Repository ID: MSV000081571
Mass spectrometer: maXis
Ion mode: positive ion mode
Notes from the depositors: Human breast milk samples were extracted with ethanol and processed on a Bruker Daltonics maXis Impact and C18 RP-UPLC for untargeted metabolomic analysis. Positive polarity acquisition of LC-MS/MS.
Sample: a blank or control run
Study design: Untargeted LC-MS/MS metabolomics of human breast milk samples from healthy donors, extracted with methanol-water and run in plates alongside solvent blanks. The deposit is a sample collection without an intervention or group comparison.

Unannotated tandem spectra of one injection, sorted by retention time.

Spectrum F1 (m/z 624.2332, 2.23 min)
strong (>30%): 622.0285
medium (5-30%): 540.0051 477.9859 558.0156
weak (<5%): 475.9951

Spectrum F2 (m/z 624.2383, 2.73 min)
strong (>30%): 622.0289
medium (5-30%): 540.0055
weak (<5%): 475.9944 477.9915

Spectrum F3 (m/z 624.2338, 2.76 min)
strong (>30%): 622.0282
medium (5-30%): 540.0058 477.9865
weak (<5%): 558.0165

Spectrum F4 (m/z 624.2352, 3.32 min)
strong (>30%): 622.0284
medium (5-30%): 540.0078 477.9897 558.0172

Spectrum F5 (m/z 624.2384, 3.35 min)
strong (>30%): 622.0290
medium (5-30%): 540.0063
weak (<5%): 558.0151 477.9881

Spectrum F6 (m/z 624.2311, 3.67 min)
strong (>30%): 622.0281
medium (5-30%): 540.0043 477.9889
weak (<5%): 558.0167

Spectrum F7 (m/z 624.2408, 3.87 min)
strong (>30%): 622.0284
medium (5-30%): 540.0065 477.9894
weak (<5%): 558.0166

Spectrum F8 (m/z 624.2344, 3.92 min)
strong (>30%): 622.0293
medium (5-30%): 540.0051 477.9882
weak (<5%): 558.0188

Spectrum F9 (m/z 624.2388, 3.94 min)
strong (>30%): 622.0306
medium (5-30%): 540.0056 477.9905
weak (<5%): 558.0184

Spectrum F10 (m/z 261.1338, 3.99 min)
strong (>30%): 167.0234 131.0012 149.0130
medium (5-30%): 98.9752 184.9889 205.0044 194.9499 153.0102 187.0345 163.0306 112.9953 102.9678 142.9654 133.0034 173.0060 161.0104 156.9941 191.0217 105.9477 147.0472 175.9908 133.0435 85.0340 143.9485 186.8302 215.0244 227.1391 151.0185

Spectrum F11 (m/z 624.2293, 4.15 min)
strong (>30%): 622.0298
medium (5-30%): 540.0070 477.9899 558.0156

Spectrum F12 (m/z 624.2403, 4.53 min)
strong (>30%): 622.0281
medium (5-30%): 540.0062
weak (<5%): 558.0154 393.9688 475.9966

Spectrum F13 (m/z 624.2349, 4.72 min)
strong (>30%): 622.0287
medium (5-30%): 540.0058 477.9913
weak (<5%): 558.0164 475.9922

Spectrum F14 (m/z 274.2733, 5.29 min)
strong (>30%): 274.2761
medium (5-30%): 256.2619 193.0587 88.0747 181.0305 194.9089 157.0123 103.1012 236.0103 247.0796 202.0456 106.0832 186.9049 142.0776 231.0545 163.0235 136.9188
weak (<5%): 209.9442 215.0597 191.0639

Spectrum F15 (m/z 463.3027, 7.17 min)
strong (>30%): 463.3060
medium (5-30%): 153.0361 296.8850
weak (<5%): 121.1084 365.1434 229.1148 247.0135 348.1652 362.8852 214.9630 251.8948 199.1032 340.8896 136.9214 306.9303 326.9448

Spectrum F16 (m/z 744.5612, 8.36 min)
strong (>30%): 603.5347 604.5430 605.5461
medium (5-30%): 184.0728 606.5524 426.2997 111.1171 133.1077 267.2663 123.1264 83.0884 337.1025 576.7192 265.2554 96.0880 603.6432 566.7054 306.3091 408.0264 473.7536 621.9355 338.2770 471.4277
weak (<5%): 184.1061 574.8353 263.3128 265.2871

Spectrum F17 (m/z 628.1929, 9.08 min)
strong (>30%): 355.0707 371.0956 356.0715 223.0642 285.0119
medium (5-30%): 299.0614 225.0478 281.0505 357.0753 359.0237 167.0553 341.0155 286.0131 303.0250 267.0028 300.0647 373.0859 374.0779 298.0820 372.1011 226.0428 233.1566 543.0172 282.0522 227.0552 429.0881 301.0670 383.6674

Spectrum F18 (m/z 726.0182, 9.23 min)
strong (>30%): 339.2891 679.4491 447.2942 505.3298 389.2461 117.0890 247.2383 255.1650 231.9390 233.1753 257.1636 622.4221 621.4167 107.0821 587.5479 336.8749 214.1485 679.4968 215.1679 565.3865 277.1367
medium (5-30%): 686.4485 291.2270 564.3887 596.9592 691.6650 503.3689 385.7353

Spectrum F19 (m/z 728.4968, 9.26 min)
strong (>30%): 184.0741 728.5017
medium (5-30%): 337.2802 339.2900 505.3296 337.1034 392.2942 338.2755 447.2923 294.3138 340.3023 307.3066 389.2510 563.3770 726.4844 679.4666
weak (<5%): 168.0864 115.0750 186.1230 726.1565 206.1358 338.1108 423.0496 245.8929 510.4049 336.8218

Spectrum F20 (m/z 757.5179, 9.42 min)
strong (>30%): 184.0740
medium (5-30%): 757.5213
weak (<5%): 185.0768

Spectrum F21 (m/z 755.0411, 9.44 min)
strong (>30%): 184.0749
medium (5-30%): 505.3341 679.4648 313.1966 389.2583 175.1394 621.4255 487.3141 285.2443 117.0869 719.4982 447.2941 157.1039 255.1523 695.5291 117.0715 417.2347 262.2261 362.2740 570.5209 157.1236 139.1118 146.9780 545.3732 561.3635 617.5494 244.1669 738.4765

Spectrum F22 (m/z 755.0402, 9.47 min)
strong (>30%): 184.0737
medium (5-30%): 175.1340 679.4474 117.0897 505.3465 313.2026 447.2924 564.3757 445.2763 622.4331 331.2067 271.1952 621.4087 507.3718 260.8606 677.4713 329.1957 282.3070 421.3876 227.1181 548.5659 149.0572 413.2907 458.7851 546.3587 388.9282 612.5399 291.2248

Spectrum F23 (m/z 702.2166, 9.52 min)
strong (>30%): 355.0732 359.0281 299.0645 356.0739 371.1009 285.0074
medium (5-30%): 429.0941 223.0694 225.0452 360.0267 357.0701 266.9962 445.1216 361.0284 300.0689 341.0149 372.1035 339.2897 281.0509 167.0526 297.0908 374.0868 698.9565 373.0830 446.1231 699.4578 224.0622 431.0822

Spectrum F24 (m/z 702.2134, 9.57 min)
strong (>30%): 355.0691 359.0320 299.0601 223.0659 285.0144 356.0720
medium (5-30%): 225.0446 360.0288 167.0551 429.0887 357.0635 371.1042 300.0664 224.0672 301.0623 297.0903 430.0969 341.0159 226.0455 281.0509 447.1028 286.0187 268.9951 339.2943 373.0939 372.1004 342.0193 209.0130

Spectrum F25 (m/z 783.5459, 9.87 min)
strong (>30%): 184.0727
medium (5-30%): 649.3979 157.1245 475.2877 533.3696 765.5044 702.5032 417.2431 99.0769 85.1030 470.3267 547.2063 589.3575 586.4113 522.3392 591.3618
weak (<5%): 203.1290 418.2473 430.2892 426.2912 355.0811

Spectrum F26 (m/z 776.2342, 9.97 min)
strong (>30%): 355.0697 356.0705 299.0631 359.0319 223.0640
medium (5-30%): 285.0118 357.0681 341.0175 373.0733 360.0323 371.1024 429.0939 225.0446 281.0511 445.1185 167.0585 297.0851 415.0581 415.0346 303.0192 239.0967 226.0449 286.0076 430.0931 224.0637 168.0544 372.0994 287.0066
